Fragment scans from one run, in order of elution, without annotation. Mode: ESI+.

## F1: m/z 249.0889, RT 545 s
# big peaks (>50%)
98.9845
# mid-size peaks (10-50%)
187.1116; 85.0289; 188.0705
# small peaks (<10%)
145.1012; 132.0807; 69.0341; 159.0917; 215.1063; 173.0960; 219.0815; 116.9862; 137.0596; 97.0288; 177.0547; 105.0702; 69.0705; 121.0649; 127.0391; 159.1168; 81.0340; 102.0553

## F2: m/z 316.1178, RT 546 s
# big peaks (>50%)
302.0417
# mid-size peaks (10-50%)
285.0392; 287.0543
# small peaks (<10%)
85.0288; 274.0471; 257.0439; 303.0451; 193.1223; 139.0390; 153.0183; 81.0340; 165.0181; 71.0499

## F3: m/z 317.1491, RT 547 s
# big peaks (>50%)
302.0418
# mid-size peaks (10-50%)
285.0391; 303.0447; 287.0545
# small peaks (<10%)
274.0465; 257.0447; 153.0182; 139.0388; 85.0289; 286.0430; 71.0498; 193.1227; 81.0340; 165.0185

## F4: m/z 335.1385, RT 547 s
# big peaks (>50%)
140.0706; 110.0603; 122.0602; 309.1234; 305.0804
# mid-size peaks (10-50%)
138.0547; 141.0787; 120.0810; 279.1125; 70.0658; 139.0632; 319.1059; 295.1082; 297.1226; 301.1181; 259.1070; 137.0600; 69.0705; 166.0862; 277.0890; 311.1380; 177.0544

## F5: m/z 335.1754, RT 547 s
# big peaks (>50%)
140.0706; 110.0604; 122.0603; 309.1231
# mid-size peaks (10-50%)
305.0804; 141.0788; 138.0549; 139.0633; 120.0809; 70.0658; 279.1127; 297.1223; 301.1167; 259.1078; 137.0597; 319.1056; 142.0864; 295.1087; 311.1386; 166.0861; 188.0704; 69.0704

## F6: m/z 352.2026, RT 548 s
# big peaks (>50%)
114.0916
# mid-size peaks (10-50%)
177.0544; 297.1228; 317.0645; 147.0440; 85.0290; 350.2407; 246.0708; 122.0603; 140.0706; 267.0771; 261.1233; 321.1101; 70.0657; 259.1329; 137.0600; 313.1541; 71.0498; 319.0959; 127.0387; 191.0700; 69.0705

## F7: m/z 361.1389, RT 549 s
# big peaks (>50%)
359.2327
# mid-size peaks (10-50%)
293.6853; 350.2274; 231.1489; 350.7289; 294.1865
# small peaks (<10%)
114.0916; 96.0813; 237.1434; 81.0341; 70.0658; 169.0261; 137.0596; 351.2307

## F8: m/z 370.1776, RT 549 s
# big peaks (>50%)
133.1013; 137.0598; 137.0961; 167.0703; 177.0546; 191.1431
# mid-size peaks (10-50%)
209.1536; 151.1117; 187.0753; 207.0650; 309.1141; 161.0961; 85.0290; 145.0281; 161.0597; 114.0915; 353.1378; 151.0391; 175.0757; 281.1158; 277.0855; 121.1012

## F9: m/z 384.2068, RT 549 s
# big peaks (>50%)
151.0390
# mid-size peaks (10-50%)
114.0916
# small peaks (<10%)
137.0598; 137.0235; 201.0548; 152.0425

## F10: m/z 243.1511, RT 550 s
# big peaks (>50%)
159.0918; 98.9757; 116.9861; 120.0811
# mid-size peaks (10-50%)
83.0861; 134.0451; 158.9963; 70.0658; 125.0962; 177.0070; 227.0817; 185.0719; 97.1017; 134.9966; 81.0704; 130.9386; 56.9656; 241.0850; 81.0342; 131.0016; 93.0372; 67.0549

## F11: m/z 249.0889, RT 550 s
# big peaks (>50%)
98.9846
# mid-size peaks (10-50%)
187.1118; 145.1012; 85.0290; 173.0961; 215.1064; 159.1167; 163.1116; 105.0702; 69.0342
# small peaks (<10%)
121.0651; 137.0598; 191.1063; 97.0288; 116.9860; 205.1228; 127.0393; 83.0497; 99.0445; 93.0704; 81.0705; 97.0652

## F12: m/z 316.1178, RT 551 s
# big peaks (>50%)
302.0418
# mid-size peaks (10-50%)
285.0394; 114.0917; 287.0546; 85.0290
# small peaks (<10%)
257.0443; 274.0475; 303.0454; 71.0498; 153.0184; 137.0598; 139.0390; 83.0498; 195.0288; 283.0963; 165.0185; 261.0759; 151.0393; 165.0546

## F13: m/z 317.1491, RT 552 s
# big peaks (>50%)
302.0417
# mid-size peaks (10-50%)
285.0388; 114.0915; 303.0452; 287.0543; 274.0465; 85.0289; 257.0440
# small peaks (<10%)
139.0390; 71.0497; 153.0182; 286.0418; 83.0496; 165.0187; 81.0339; 137.0598; 259.1084; 301.1174

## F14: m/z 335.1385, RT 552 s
# big peaks (>50%)
140.0707; 305.0802; 309.1169; 110.0604; 122.0602; 137.0599; 167.0705
# mid-size peaks (10-50%)
319.0967; 161.1326; 259.1071; 120.0810; 177.0549; 70.0658; 179.1430; 215.0700; 188.0851; 277.0867; 95.0858; 142.0859; 81.0702; 138.0546; 297.1235

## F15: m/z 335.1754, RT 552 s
# big peaks (>50%)
140.0706; 122.0603; 305.0805; 309.1170; 110.0604; 137.0598; 161.1324; 167.0704
# mid-size peaks (10-50%)
259.1065; 301.1189; 95.0860; 81.0704; 319.0996; 138.0541; 120.0802; 179.1424; 277.0849; 161.0599; 177.0550; 69.0706; 70.0657; 215.0699

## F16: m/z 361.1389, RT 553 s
# big peaks (>50%)
359.2326
# mid-size peaks (10-50%)
293.6854; 350.2270; 294.1865
# small peaks (<10%)
350.7289; 237.1430; 96.0812

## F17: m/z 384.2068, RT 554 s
# big peaks (>50%)
151.0390
# mid-size peaks (10-50%)
85.0290; 136.0757; 201.0546; 127.0391; 137.0234; 114.0915; 137.0598
# small peaks (<10%)
105.0185; 152.0424; 109.0287; 97.0288; 69.0342; 81.0705; 87.0081; 177.0543; 99.0445; 93.0706; 107.0858

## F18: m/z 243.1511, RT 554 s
# big peaks (>50%)
98.9757; 114.0916; 116.9861; 134.0447; 159.0919
# mid-size peaks (10-50%)
158.9963; 120.0809; 70.0657; 83.0859; 81.0704; 134.9965; 177.0067; 93.0370; 241.0849; 69.0705; 130.9382; 97.1017; 96.0811; 201.0549; 125.0960; 97.0286; 149.0120

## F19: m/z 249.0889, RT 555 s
# big peaks (>50%)
98.9845
# mid-size peaks (10-50%)
187.1117; 85.0289; 161.0991; 145.1010; 69.0341
# small peaks (<10%)
69.0705; 173.0961; 215.1067; 137.0596; 159.1168; 163.1116; 127.0391; 97.0289; 116.9862; 121.0650; 81.0340; 99.0443; 177.0546; 105.0702; 150.9911; 87.0081

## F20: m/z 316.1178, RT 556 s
# big peaks (>50%)
302.0418
# mid-size peaks (10-50%)
285.0388; 114.0916; 287.0547; 85.0289; 133.0648; 137.0599
# small peaks (<10%)
303.0450; 257.0446; 283.0950; 195.0286; 153.0178; 274.0459; 71.0497; 69.0341; 151.0390; 139.0389; 105.0701; 97.0287; 193.1226; 265.0855; 83.0494

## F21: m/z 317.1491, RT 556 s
# big peaks (>50%)
302.0419
# mid-size peaks (10-50%)
285.0391; 114.0917; 303.0458; 287.0546; 85.0289; 133.0648
# small peaks (<10%)
274.0472; 257.0435; 153.0182; 139.0390; 69.0340; 71.0498; 286.0424; 193.1228; 259.1090; 81.0339; 98.9757; 83.0496; 301.1177; 69.0704

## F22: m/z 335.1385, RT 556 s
# big peaks (>50%)
161.1323; 305.0810; 110.0604; 179.1433; 140.0705; 105.0702; 122.0603
# mid-size peaks (10-50%)
85.0290; 309.1183; 137.0598; 95.0861; 133.0650; 81.0704; 319.1004; 133.1014; 277.0856; 69.0343; 138.0548; 70.0658; 167.0700; 109.0285; 119.0856

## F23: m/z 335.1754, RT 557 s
# big peaks (>50%)
161.1324; 305.0806; 140.0707; 110.0604; 105.0703; 179.1432; 85.0290; 122.0603; 137.0598; 309.1196; 133.0650
# mid-size peaks (10-50%)
95.0859; 69.0342; 277.0855; 133.1013; 81.0704; 167.0704; 70.0660; 138.0546; 177.0544; 259.1069; 139.0631

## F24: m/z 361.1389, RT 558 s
# big peaks (>50%)
359.2325
# mid-size peaks (10-50%)
293.6851; 350.2272; 294.1872
# small peaks (<10%)
350.7289; 96.0812; 237.1432

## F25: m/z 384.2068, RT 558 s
# big peaks (>50%)
151.0390
# mid-size peaks (10-50%)
114.0916; 85.0290
# small peaks (<10%)
137.0598; 136.0758; 201.0546; 152.0424; 127.0391; 137.0234; 329.1381

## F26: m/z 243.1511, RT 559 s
# big peaks (>50%)
98.9758; 116.9861; 134.0447; 83.0860; 177.0067; 158.9964; 241.0860; 114.0915; 201.0544
# mid-size peaks (10-50%)
134.9963; 93.0370; 130.9385; 159.0914; 69.0706; 97.0288; 81.0703; 149.0118; 93.0701; 95.0857; 67.0548; 121.1012; 57.0705

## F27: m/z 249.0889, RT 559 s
# big peaks (>50%)
98.9846
# mid-size peaks (10-50%)
85.0290; 69.0341; 187.1116
# small peaks (<10%)
145.1012; 97.0288; 177.0543; 116.9861; 161.0987; 150.9914; 87.0082; 127.0390; 81.0340; 69.0706; 215.1069; 187.0756; 163.1113; 159.0806; 105.0700; 99.0445; 173.0957; 131.0856

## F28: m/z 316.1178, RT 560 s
# big peaks (>50%)
302.0417
# mid-size peaks (10-50%)
285.0389; 133.0648; 114.0916; 85.0289; 69.0342; 287.0548
# small peaks (<10%)
274.0465; 303.0460; 257.0455; 283.0965; 71.0498; 105.0704; 195.0292; 153.0180; 137.0601; 265.0864; 97.0287; 81.0337; 81.0703; 121.1011; 213.0909

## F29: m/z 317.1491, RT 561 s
# big peaks (>50%)
302.0418
# mid-size peaks (10-50%)
285.0394; 133.0647; 114.0916; 303.0452; 287.0542; 85.0290; 274.0471; 69.0342
# small peaks (<10%)
153.0180; 219.0174; 257.0453; 105.0702; 139.0387; 71.0499; 137.0596; 81.0339; 301.1194; 83.0496; 98.9757; 93.0701; 259.1077

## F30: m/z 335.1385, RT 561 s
# big peaks (>50%)
305.0804; 133.0647; 161.1325; 105.0702; 85.0289; 179.1427; 140.0706; 137.0599
# mid-size peaks (10-50%)
69.0342; 177.0551; 95.0862; 81.0704; 309.1177; 122.0602; 109.0289; 110.0606; 70.0658; 277.0856; 301.1188; 161.0600; 121.1013; 188.0713

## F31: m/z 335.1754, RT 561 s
# big peaks (>50%)
305.0800; 161.1324; 105.0702; 85.0289; 133.0647; 140.0709
# mid-size peaks (10-50%)
70.0659; 309.1146; 137.0597; 179.1431; 122.0602; 110.0602; 69.0342; 177.0549; 81.0705; 95.0858; 277.0856; 188.0700; 133.1012; 109.0284; 143.0853; 114.0916

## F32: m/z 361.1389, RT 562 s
# big peaks (>50%)
359.2325
# mid-size peaks (10-50%)
293.6851; 350.2269; 294.1869; 350.7292
# small peaks (<10%)
96.0812; 237.1433

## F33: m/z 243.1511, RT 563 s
# big peaks (>50%)
98.9756; 116.9860; 81.0705
# mid-size peaks (10-50%)
130.9387; 241.0848; 83.0860; 158.9966; 134.9964; 93.0371; 177.0067; 201.0545; 114.0915; 67.0548; 130.0861; 134.0447; 159.0915; 56.9654; 125.0963; 69.0704; 97.0286; 97.1013; 95.0860

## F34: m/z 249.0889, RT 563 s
# big peaks (>50%)
98.9845
# mid-size peaks (10-50%)
85.0289
# small peaks (<10%)
150.9913; 69.0341; 116.9862; 145.1011; 97.0288; 187.1113; 177.0546; 127.0392; 105.0701; 87.0082; 81.0340; 187.0753; 69.0705; 159.0806; 158.9966; 99.0444; 159.1167; 215.1067; 109.0287; 134.9966

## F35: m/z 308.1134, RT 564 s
# big peaks (>50%)
147.0440; 85.0289
# mid-size peaks (10-50%)
114.0916; 127.0391; 103.0393; 81.0704; 95.0860; 109.1016; 177.0544; 97.0288; 69.0706; 71.0498; 107.0858; 99.0444; 281.1176; 69.0341; 81.0341; 109.0287; 149.1327; 93.0702; 135.1169; 121.1013

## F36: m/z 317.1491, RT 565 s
# big peaks (>50%)
302.0418
# mid-size peaks (10-50%)
285.0394; 303.0450; 114.0916; 85.0288; 287.0549; 133.0647; 71.0498; 83.0497
# small peaks (<10%)
274.0463; 95.0857; 81.0703; 257.0442; 107.0858; 137.0598; 81.0340; 286.0428; 69.0340; 105.0700; 93.0701; 97.0288; 121.1010

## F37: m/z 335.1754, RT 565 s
# big peaks (>50%)
305.0812; 137.0595; 85.0288; 161.1322; 69.0342
# mid-size peaks (10-50%)
309.1135; 179.1429; 105.0704; 70.0658; 133.0649; 81.0703; 140.0708; 188.0693; 95.0860; 177.0543; 277.0853; 91.0547; 209.1532; 137.0955; 109.0285; 107.0856; 133.1012

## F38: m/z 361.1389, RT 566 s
# big peaks (>50%)
359.2325
# mid-size peaks (10-50%)
293.6852; 350.2275; 294.1869; 350.7287
# small peaks (<10%)
96.0812; 237.1431

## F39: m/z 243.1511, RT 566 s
# big peaks (>50%)
114.0915; 98.9757; 116.9861
# mid-size peaks (10-50%)
81.0706; 177.0070; 158.9965; 93.0372; 130.9385; 134.9966; 67.0549; 95.0857; 83.0859; 219.0174; 241.0854; 131.0015; 69.0704; 198.0911; 57.0705; 149.0119; 123.1168; 97.0287; 109.1013

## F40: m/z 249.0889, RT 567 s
# big peaks (>50%)
98.9846
# mid-size peaks (10-50%)
85.0289; 69.0342; 145.1012; 127.0392; 97.0288; 187.1118
# small peaks (<10%)
87.0082; 116.9861; 150.9915; 81.0340; 215.1066; 159.1169; 173.0961; 99.0444; 177.0551; 81.0705; 163.1116; 93.0703; 105.0187; 109.0288; 105.0702

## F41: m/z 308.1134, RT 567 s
# big peaks (>50%)
147.0441
# mid-size peaks (10-50%)
85.0289; 131.0492; 114.0916; 81.0704; 103.0394; 95.0860; 127.0391; 81.0341; 69.0705; 109.1015; 177.0545; 109.0287; 140.0706; 97.0288; 281.1171; 93.0703; 122.0600; 251.1064; 107.0859; 71.0499; 121.1015

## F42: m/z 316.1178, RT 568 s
# big peaks (>50%)
302.0420
# mid-size peaks (10-50%)
285.0389; 85.0290; 69.0341; 114.0917; 107.0860; 121.1016; 137.0602; 165.1275; 219.0168; 81.0706; 122.0602; 98.9758; 133.0650; 199.0882; 69.0704; 158.9972; 137.0963; 116.9860; 133.1014; 83.0495; 97.0287

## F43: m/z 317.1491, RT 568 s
# big peaks (>50%)
302.0416
# mid-size peaks (10-50%)
285.0395; 114.0915; 85.0291; 133.0648; 303.0437; 81.0704; 259.1071; 69.0340; 81.0339; 71.0497; 153.0181; 105.0701; 69.0704; 97.0287
# small peaks (<10%)
83.0495; 93.0702; 97.0649; 122.0599; 287.0555; 257.0445; 274.0475

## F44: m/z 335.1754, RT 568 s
# big peaks (>50%)
140.0706; 122.0602; 271.1689; 305.0803; 109.1015
# mid-size peaks (10-50%)
114.0916; 95.0859; 142.0868; 81.0704; 105.0700; 137.0961; 133.1011; 153.0912; 85.0290; 161.1324; 107.0859; 141.0791; 119.0862; 137.0596; 179.1430; 229.0829; 289.1789

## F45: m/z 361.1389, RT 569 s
# big peaks (>50%)
359.2326
# mid-size peaks (10-50%)
293.6854; 350.2274; 294.1870
# small peaks (<10%)
350.7291; 237.1434; 96.0812

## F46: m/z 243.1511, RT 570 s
# big peaks (>50%)
98.9757; 114.0916; 116.9861
# mid-size peaks (10-50%)
134.9964; 158.9964; 216.0768; 81.0704; 177.0066; 172.0869; 131.0017; 130.9384; 93.0370; 241.0870; 149.0119; 67.0547; 56.9653; 219.0167; 215.0701; 123.1167; 200.0817; 160.9753; 215.1170

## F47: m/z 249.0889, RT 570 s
# big peaks (>50%)
98.9846
# mid-size peaks (10-50%)
85.0289; 69.0342; 127.0391; 187.1117; 87.0082
# small peaks (<10%)
97.0288; 81.0341; 145.1011; 109.0287; 99.0444; 105.0186; 133.1010; 116.9862; 215.1064; 163.1118; 137.0961; 150.9914; 159.0807; 177.0547; 159.1166; 105.0701

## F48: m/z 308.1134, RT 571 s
# big peaks (>50%)
147.0440
# mid-size peaks (10-50%)
85.0289; 81.0704; 95.0860; 131.0493; 114.0916; 109.1015; 177.0546; 69.0705; 107.0858; 127.0389; 135.1171; 103.0393; 81.0341; 121.1014; 93.0704; 140.0704; 97.0289; 122.0603; 281.1167; 149.1322; 109.0287

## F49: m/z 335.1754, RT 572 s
# big peaks (>50%)
133.1012; 137.0962; 191.1429
# mid-size peaks (10-50%)
271.1689; 107.0860; 140.0707; 81.0704; 305.0809; 114.0916; 122.0603; 109.1015; 69.0342; 85.0290; 307.1227; 149.1326; 105.0704; 249.0273; 137.0599; 201.0075; 97.0289; 95.0861; 309.1116

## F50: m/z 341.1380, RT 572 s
# big peaks (>50%)
114.0916
# mid-size peaks (10-50%)
209.1647; 322.2485
# small peaks (<10%)
228.1592; 96.0812; 115.0949; 113.1077; 226.1912; 137.0597

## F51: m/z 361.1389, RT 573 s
# big peaks (>50%)
359.2326
# mid-size peaks (10-50%)
293.6853; 350.2273; 294.1869; 350.7289
# small peaks (<10%)
96.0813; 237.1436; 114.0916

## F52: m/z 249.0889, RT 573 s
# big peaks (>50%)
98.9846
# mid-size peaks (10-50%)
85.0290; 69.0342; 127.0391; 81.0341; 187.1117; 133.1013
# small peaks (<10%)
97.0289; 87.0082; 109.0288; 137.0961; 99.0444; 145.1012; 116.9862; 81.0706; 158.9964; 150.9909; 105.0339; 93.0704; 121.0651; 107.0858; 105.0186

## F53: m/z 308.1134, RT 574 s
# big peaks (>50%)
147.0440; 85.0289
# mid-size peaks (10-50%)
81.0704; 95.0860; 114.0916; 127.0391; 177.0543; 103.0395; 281.1166; 107.0859; 109.1014; 69.0705; 93.0703; 121.1014; 277.0852; 251.1062; 135.1169; 109.0287; 69.0343; 131.0492; 119.0857; 149.1326

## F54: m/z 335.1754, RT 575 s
# big peaks (>50%)
133.1012; 137.0960
# mid-size peaks (10-50%)
191.1429; 109.1017; 107.0861; 271.1694; 140.0707; 305.0801; 114.0918; 69.0342; 156.0364; 259.1077; 81.0705; 137.0598; 122.0606; 85.0291; 105.0705; 309.1123; 301.1194; 164.0704; 119.0856; 97.0287

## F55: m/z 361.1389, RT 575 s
# big peaks (>50%)
359.2324
# mid-size peaks (10-50%)
293.6852; 350.2270; 294.1870; 350.7287
# small peaks (<10%)
96.0811; 237.1432; 114.0915; 69.0705; 70.0658

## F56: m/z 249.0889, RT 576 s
# big peaks (>50%)
98.9846
# mid-size peaks (10-50%)
85.0289; 69.0341
# small peaks (<10%)
133.1012; 177.0068; 116.9862; 127.0391; 158.9964; 145.1009; 121.1013; 109.0287; 107.0860; 81.0339; 87.0082; 187.1117; 137.0964; 97.0290; 99.0445; 81.0703; 93.0704; 149.1321

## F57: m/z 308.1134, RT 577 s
# big peaks (>50%)
147.0441; 271.0598; 85.0289; 81.0705; 95.0859
# mid-size peaks (10-50%)
177.0547; 109.1014; 121.1013; 103.0394; 93.0704; 127.0390; 107.0859; 69.0706; 114.0919; 97.0289; 277.0849; 135.1169; 149.1327; 123.1166; 67.0548; 119.0856; 219.0175

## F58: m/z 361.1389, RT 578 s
# big peaks (>50%)
359.2325
# mid-size peaks (10-50%)
293.6851; 350.2272; 294.1870
# small peaks (<10%)
96.0812; 350.7286; 237.1431; 69.0705; 114.0915

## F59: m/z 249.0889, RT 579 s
# big peaks (>50%)
98.9845
# mid-size peaks (10-50%)
85.0289; 69.0341
# small peaks (<10%)
107.0858; 158.9964; 133.1012; 87.0081; 116.9861; 81.0340; 97.0288; 127.0390; 81.0705; 137.0960; 191.1428; 177.0070; 121.0649; 109.1014; 109.0287; 121.1012; 187.1112; 93.0703; 134.9964

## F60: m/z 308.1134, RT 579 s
# big peaks (>50%)
271.0600; 147.0441
# mid-size peaks (10-50%)
81.0704; 85.0290; 95.0860; 177.0547; 109.1015; 107.0857; 114.0918; 121.1013; 127.0391; 69.0705; 119.0854; 93.0704; 135.1167; 219.0181; 277.0846; 103.0394; 97.0289; 67.0549; 98.9756; 123.1170

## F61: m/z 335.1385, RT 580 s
# big peaks (>50%)
133.1011
# mid-size peaks (10-50%)
137.0961; 191.1432; 107.0860; 149.1324; 109.1016; 69.0342; 114.0918; 305.0816; 85.0290; 95.0857; 81.0702; 164.0706; 83.0495; 188.0705; 121.1010; 137.0593; 109.0284; 156.0354; 173.1324; 93.0703; 97.0286

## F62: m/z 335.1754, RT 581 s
# big peaks (>50%)
133.1012; 137.0959
# mid-size peaks (10-50%)
191.1432; 107.0856; 305.0808; 114.0915; 109.1012; 69.0342; 81.0704; 121.1014; 149.1326; 85.0290; 105.0701; 137.0596; 173.1323; 301.1181; 147.1167; 188.0703
# small peaks (<10%)
83.0496; 135.1167; 135.0806; 177.0549

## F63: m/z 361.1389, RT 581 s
# big peaks (>50%)
359.2325
# mid-size peaks (10-50%)
293.6852; 350.2271; 294.1875
# small peaks (<10%)
350.7280; 96.0811; 69.0704; 114.0916; 237.1441

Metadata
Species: Glycine max
MS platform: Q Exactive
Sample: method: positive ion mode, Q Exactive, MS2
Title: Glycine max (soybean)-MS2
Keywords: Soybean
Repository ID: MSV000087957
